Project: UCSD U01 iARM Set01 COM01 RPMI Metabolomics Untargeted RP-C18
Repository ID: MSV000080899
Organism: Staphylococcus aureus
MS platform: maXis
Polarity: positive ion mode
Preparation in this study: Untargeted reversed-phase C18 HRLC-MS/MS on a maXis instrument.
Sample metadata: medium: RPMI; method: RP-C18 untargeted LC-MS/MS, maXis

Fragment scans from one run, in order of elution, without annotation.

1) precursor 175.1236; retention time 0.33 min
peaks = {70.072: 9999, 130.103: 2317, 116.075: 1390, 175.124: 1010, 112.092: 830, 158.098: 624, 71.056: 489}

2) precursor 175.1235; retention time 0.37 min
peaks = {70.072: 9999, 130.102: 3122, 175.124: 1355, 116.076: 948, 158.099: 532, 72.087: 363}

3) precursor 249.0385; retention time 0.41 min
peaks = {191.080: 9999, 110.076: 2325, 84.051: 1138, 84.087: 948, 183.118: 839, 192.085: 781, 178.137: 599, 72.089: 485, 118.092: 467, 155.123: 421, 102.062: 387, 132.113: 387}

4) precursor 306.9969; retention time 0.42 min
peaks = {191.080: 9999, 176.069: 2583, 164.035: 1183, 129.106: 803, 305.114: 745, 174.020: 742, 192.028: 564, 276.095: 506, 192.081: 487, 136.083: 403, 84.086: 371, 174.995: 326, 173.136: 316}

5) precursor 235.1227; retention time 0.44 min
peaks = {110.077: 9999, 235.123: 5546, 162.107: 1404, 146.065: 827, 207.128: 825, 217.113: 743, 82.058: 607, 70.072: 577, 83.067: 568, 154.079: 512, 93.050: 490, 111.080: 465, 166.065: 441, 121.045: 435}

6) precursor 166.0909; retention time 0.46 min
peaks = {120.086: 9999, 103.060: 7079, 105.050: 1024, 91.060: 615, 93.076: 558, 95.055: 498, 79.060: 482, 121.089: 411, 77.046: 401}

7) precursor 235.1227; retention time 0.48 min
peaks = {110.076: 9999, 235.123: 5234, 146.065: 1699, 162.107: 1479, 207.128: 957, 82.058: 939, 217.111: 677, 154.078: 617, 166.064: 582, 70.072: 563, 83.065: 468, 81.051: 456, 86.103: 441, 121.043: 433, 111.080: 398, 93.049: 394, 84.088: 349}

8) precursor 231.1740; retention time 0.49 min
peaks = {86.103: 9999, 70.072: 5634, 110.077: 2180, 84.051: 960, 72.087: 669, 84.087: 607, 69.077: 586, 87.106: 360, 116.077: 360, 229.156: 331, 162.107: 327, 71.073: 323}

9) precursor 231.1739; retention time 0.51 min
peaks = {86.102: 9999, 70.072: 7123, 110.077: 2462, 84.051: 2027, 72.088: 1193, 69.077: 1067, 84.087: 828, 229.156: 465, 118.093: 453, 71.076: 437, 87.106: 427, 81.050: 393, 129.108: 385, 116.072: 319}

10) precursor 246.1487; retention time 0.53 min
peaks = {86.102: 9999, 84.050: 7255, 133.065: 5297, 183.118: 3198, 72.088: 3056, 118.092: 2988, 70.072: 2820, 102.062: 2680, 84.087: 2644, 130.054: 1972, 138.097: 1311, 110.075: 1285, 87.108: 1052, 130.090: 1005, 147.118: 931, 132.107: 909, 116.077: 835, 74.030: 793, 181.102: 793, 87.060: 693, 166.088: 682, 116.040: 671, 139.054: 666, 125.075: 640, 129.105: 629, 147.081: 608, 85.091: 566, 141.108: 566, 110.029: 529, 201.128: 518, 229.124: 502, 191.077: 492, 231.128: 481, 88.045: 476, 115.055: 465, 139.091: 455}

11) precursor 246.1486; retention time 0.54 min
peaks = {84.050: 9999, 86.103: 8764, 183.117: 2966, 133.065: 2871, 72.088: 2678, 84.087: 2408, 70.071: 2237, 118.092: 1390, 130.055: 1237, 102.061: 1091, 138.094: 883, 110.076: 861, 87.061: 854, 130.091: 846, 181.102: 778, 229.124: 715, 87.104: 712, 85.050: 679, 155.123: 649, 116.041: 631, 129.107: 536, 85.038: 529, 148.066: 464, 156.107: 449, 110.029: 442, 125.078: 434, 201.128: 409, 141.107: 402, 147.085: 369, 112.092: 365, 139.054: 361, 147.117: 358, 155.086: 350, 166.088: 347, 74.030: 336, 73.092: 332}

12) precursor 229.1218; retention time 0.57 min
peaks = {70.072: 9999, 86.102: 8134, 84.051: 4560, 110.077: 1837, 72.087: 1500, 129.107: 869, 181.103: 857, 183.117: 846, 84.089: 825, 98.067: 808, 69.077: 763, 116.076: 758, 169.101: 758, 118.092: 725, 93.052: 531, 130.091: 531, 113.080: 509, 85.045: 459, 211.148: 431, 125.075: 426, 151.091: 420}

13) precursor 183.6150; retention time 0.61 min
peaks = {110.076: 9999, 91.060: 4409, 136.080: 3679, 119.054: 2763, 95.055: 2707, 123.049: 1778, 93.051: 1245, 107.055: 930, 83.065: 911, 105.049: 704, 86.104: 678, 70.072: 515, 109.070: 515, 137.083: 496, 92.065: 474, 106.056: 426, 120.061: 389, 96.057: 363, 82.057: 359, 111.076: 326}

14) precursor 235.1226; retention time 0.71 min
peaks = {110.077: 9999, 235.122: 5615, 162.107: 1411, 146.065: 1245, 82.059: 867, 207.128: 858, 217.112: 841, 154.079: 611, 70.073: 539, 83.066: 521, 93.050: 491, 121.044: 433, 166.065: 412, 138.071: 302}

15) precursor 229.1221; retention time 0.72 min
peaks = {84.051: 9999, 70.072: 8334, 86.103: 4943, 72.088: 3381, 84.087: 2229, 110.076: 1686, 183.118: 1573, 129.108: 1451, 118.092: 1315, 116.077: 1254, 181.101: 1177, 125.077: 944, 138.096: 858, 210.135: 716, 69.077: 701, 211.145: 614, 155.081: 594, 99.096: 574, 71.075: 507, 85.046: 507, 184.111: 472, 98.066: 452, 147.118: 442, 182.140: 406, 137.113: 391}

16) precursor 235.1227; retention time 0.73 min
peaks = {110.077: 9999, 235.123: 5869, 146.065: 2717, 162.107: 1461, 207.128: 975, 217.113: 888, 82.059: 825, 166.066: 488, 93.051: 485, 83.066: 464, 86.102: 462, 154.078: 454, 70.072: 437, 149.076: 428, 128.054: 374, 121.045: 363, 111.078: 344}

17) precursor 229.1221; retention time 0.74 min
peaks = {70.072: 9999, 84.050: 9110, 86.102: 5258, 72.088: 3964, 84.087: 2741, 110.076: 1817, 183.117: 1449, 116.075: 1174, 129.107: 1002, 138.097: 1002, 118.092: 899, 210.136: 845, 125.075: 712, 71.077: 624, 69.077: 619, 137.113: 579, 127.089: 506, 181.104: 501, 123.096: 486, 182.140: 471, 155.083: 452, 126.077: 437, 139.090: 417, 141.104: 388, 156.082: 388, 74.066: 368}

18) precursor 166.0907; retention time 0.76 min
peaks = {120.086: 9999, 103.060: 7045, 105.050: 1179, 91.060: 834, 93.076: 697, 95.055: 635, 79.061: 486, 121.089: 353, 77.045: 331, 104.062: 313}

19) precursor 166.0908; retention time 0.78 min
peaks = {120.086: 9999, 103.060: 7851, 105.050: 1228, 91.060: 867, 95.055: 676, 93.076: 641, 79.061: 514, 104.063: 373, 77.045: 363, 121.089: 356}

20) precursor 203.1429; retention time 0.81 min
peaks = {86.102: 9999, 84.050: 1853, 130.069: 1186, 69.077: 843, 87.106: 521, 157.080: 468, 112.118: 385, 84.087: 337}

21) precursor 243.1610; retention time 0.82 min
peaks = {86.102: 9999, 70.072: 7187, 84.050: 5341, 84.087: 4624, 130.091: 3711, 180.118: 3337, 181.100: 3244, 147.118: 2824, 83.066: 2468, 129.107: 1700, 208.110: 1697, 110.077: 1267, 69.078: 1108, 209.095: 1102, 101.076: 1039, 116.076: 850, 166.089: 638, 152.111: 559, 133.066: 519, 85.090: 506, 87.104: 496, 129.069: 486, 156.082: 450, 131.123: 413, 183.117: 387, 152.145: 351, 96.052: 344, 116.039: 337, 148.117: 331, 225.134: 321, 71.075: 314, 72.088: 308, 149.078: 304, 226.116: 304}

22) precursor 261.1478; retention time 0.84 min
peaks = {86.102: 9999, 130.055: 2169, 84.051: 2015, 148.065: 1764, 102.061: 767, 69.076: 665, 87.106: 457, 84.087: 398, 110.076: 340}

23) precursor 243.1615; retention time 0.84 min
peaks = {86.103: 9999, 70.072: 6830, 84.051: 5912, 84.087: 5908, 130.092: 5834, 181.102: 4367, 147.118: 4152, 180.117: 3960, 83.067: 2712, 129.107: 2688, 208.112: 2383, 101.077: 1110, 131.122: 1038, 69.076: 966, 166.091: 883, 85.090: 847, 152.110: 843, 209.097: 829, 110.077: 736, 226.124: 710, 141.106: 595, 226.159: 565, 182.105: 536, 130.054: 423, 197.133: 405, 129.071: 399, 138.096: 377, 87.104: 371, 97.072: 316, 125.078: 308}

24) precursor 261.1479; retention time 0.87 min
peaks = {86.102: 9999, 84.051: 2539, 130.055: 2333, 148.065: 2085, 102.061: 1112, 69.077: 493, 84.087: 446, 87.106: 395, 110.077: 385}

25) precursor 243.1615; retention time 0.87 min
peaks = {86.103: 9999, 70.072: 5991, 84.050: 4868, 84.087: 4299, 181.102: 4253, 130.091: 4233, 147.118: 3723, 180.117: 3247, 83.067: 2644, 129.107: 2071, 208.111: 2048, 101.077: 1134, 209.096: 1083, 166.091: 764, 131.123: 715, 226.121: 662, 87.105: 458, 152.111: 431, 69.076: 393, 110.075: 391, 226.161: 384, 129.071: 366, 209.132: 351, 182.106: 318}

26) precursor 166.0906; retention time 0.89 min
peaks = {120.086: 9999, 103.060: 7436, 105.050: 1180, 91.060: 754, 93.076: 700, 95.055: 529, 79.061: 443, 77.046: 408, 121.089: 381}

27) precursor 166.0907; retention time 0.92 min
peaks = {120.086: 9999, 103.060: 7353, 105.050: 1135, 91.060: 709, 93.075: 586, 79.060: 485, 95.055: 449, 77.045: 421, 121.089: 408, 104.063: 337}

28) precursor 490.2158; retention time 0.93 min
peaks = {229.158: 9999, 182.049: 6957, 203.106: 4172, 171.081: 2617, 217.085: 2527, 70.072: 1187, 263.072: 1047, 230.161: 958, 183.154: 922, 246.046: 803, 199.076: 748, 189.091: 698, 427.220: 575, 154.055: 574, 86.102: 564, 245.081: 549, 204.109: 515, 181.065: 495, 129.107: 477, 133.065: 477, 221.063: 476, 164.038: 461, 101.028: 416, 136.044: 401, 183.052: 387, 176.041: 356, 244.097: 355, 261.147: 337, 102.061: 330, 153.071: 324, 218.089: 322, 147.118: 303}

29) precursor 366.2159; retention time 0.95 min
peaks = {110.077: 9999, 166.066: 7480, 251.154: 4082, 234.128: 3730, 235.123: 3069, 223.160: 2610, 178.138: 2275, 253.133: 1435, 156.082: 1423, 138.071: 874, 190.138: 798, 86.103: 693, 111.079: 627, 167.069: 521, 116.076: 505, 252.157: 491, 236.125: 425, 95.066: 327, 224.161: 321}

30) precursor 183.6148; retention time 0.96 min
peaks = {110.077: 9999, 83.067: 1778, 93.051: 1710, 86.102: 735, 111.079: 502, 70.072: 357}

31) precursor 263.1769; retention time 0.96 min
peaks = {86.102: 9999, 244.169: 6327, 70.072: 4877, 147.118: 4314, 157.139: 4270, 130.091: 3444, 84.051: 2683, 84.087: 2434, 110.077: 2412, 129.107: 2121, 98.065: 1067, 226.159: 898, 132.106: 738, 245.171: 644, 126.060: 604, 87.105: 563, 69.076: 519, 197.133: 503, 102.059: 490, 131.095: 450, 209.133: 404, 130.055: 385, 148.121: 324, 227.118: 322, 158.142: 301}

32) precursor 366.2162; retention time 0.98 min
peaks = {110.077: 9999, 166.066: 6332, 251.154: 3235, 234.127: 3073, 235.123: 2617, 223.159: 2379, 178.138: 2256, 156.082: 1240, 253.133: 1112, 190.138: 770, 138.071: 762, 86.102: 746, 111.080: 665, 116.076: 480, 167.068: 479, 236.126: 417, 252.156: 375, 120.086: 338}

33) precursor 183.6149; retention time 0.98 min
peaks = {110.077: 9999, 83.066: 1750, 93.050: 1568, 86.102: 742, 111.078: 410, 70.072: 383, 116.076: 312}

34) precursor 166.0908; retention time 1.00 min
peaks = {120.086: 9999, 103.060: 7778, 105.050: 1245, 91.060: 785, 93.076: 723, 79.061: 551, 95.055: 535, 77.045: 485, 121.089: 425, 104.063: 313}

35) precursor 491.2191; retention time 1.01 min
peaks = {229.159: 9999, 182.049: 6938, 171.081: 2585, 230.162: 1611, 263.073: 1352, 70.072: 911, 246.047: 840, 183.153: 812, 183.052: 757, 199.076: 750, 427.221: 636, 217.085: 630, 154.055: 584, 164.039: 512, 101.029: 486, 181.065: 464, 245.079: 452, 176.042: 442, 136.044: 439, 221.064: 388, 153.071: 353, 203.107: 339, 86.102: 336}

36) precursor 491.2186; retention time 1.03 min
peaks = {229.159: 9999, 182.049: 7084, 171.081: 2780, 230.162: 1667, 263.073: 1482, 246.047: 959, 70.072: 920, 183.154: 873, 183.052: 828, 154.055: 735, 199.075: 693, 427.222: 685, 164.039: 525, 217.086: 518, 101.029: 506, 181.065: 504, 245.081: 455, 221.063: 444, 136.044: 401, 203.107: 383, 176.042: 366, 153.071: 353, 86.103: 345, 410.195: 301}

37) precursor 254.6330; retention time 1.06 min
peaks = {110.077: 9999, 195.117: 7953, 84.051: 2081, 167.122: 2074, 125.076: 1700, 227.118: 1394, 196.120: 1067, 98.066: 840, 86.102: 829, 120.087: 727, 70.072: 654, 111.080: 550, 93.051: 531, 143.122: 529, 166.065: 525, 156.082: 449, 83.067: 445, 129.107: 431, 209.107: 393, 84.087: 385, 168.125: 376, 194.133: 357, 178.138: 344}

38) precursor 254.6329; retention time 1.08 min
peaks = {110.076: 9999, 195.117: 4550, 84.050: 1804, 167.122: 1393, 227.117: 1224, 125.076: 819, 120.085: 676, 156.081: 655, 86.102: 629, 196.119: 625, 143.122: 595, 83.066: 575, 93.051: 502, 70.071: 441, 111.080: 424, 166.064: 415, 98.065: 405, 209.108: 337}

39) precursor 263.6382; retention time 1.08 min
peaks = {110.077: 9999, 84.051: 3110, 227.118: 1727, 86.102: 1487, 143.123: 755, 209.107: 563, 111.079: 540, 93.050: 451, 83.067: 442, 166.065: 416, 102.060: 408, 181.113: 325, 156.081: 323}

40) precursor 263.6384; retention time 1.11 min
peaks = {110.077: 9999, 84.051: 3020, 86.103: 1971, 227.118: 1551, 111.079: 751, 143.123: 705, 209.106: 584, 93.050: 485, 166.065: 437, 83.067: 424, 102.060: 422, 156.082: 407, 244.169: 354, 70.072: 352, 181.113: 338, 147.117: 303}
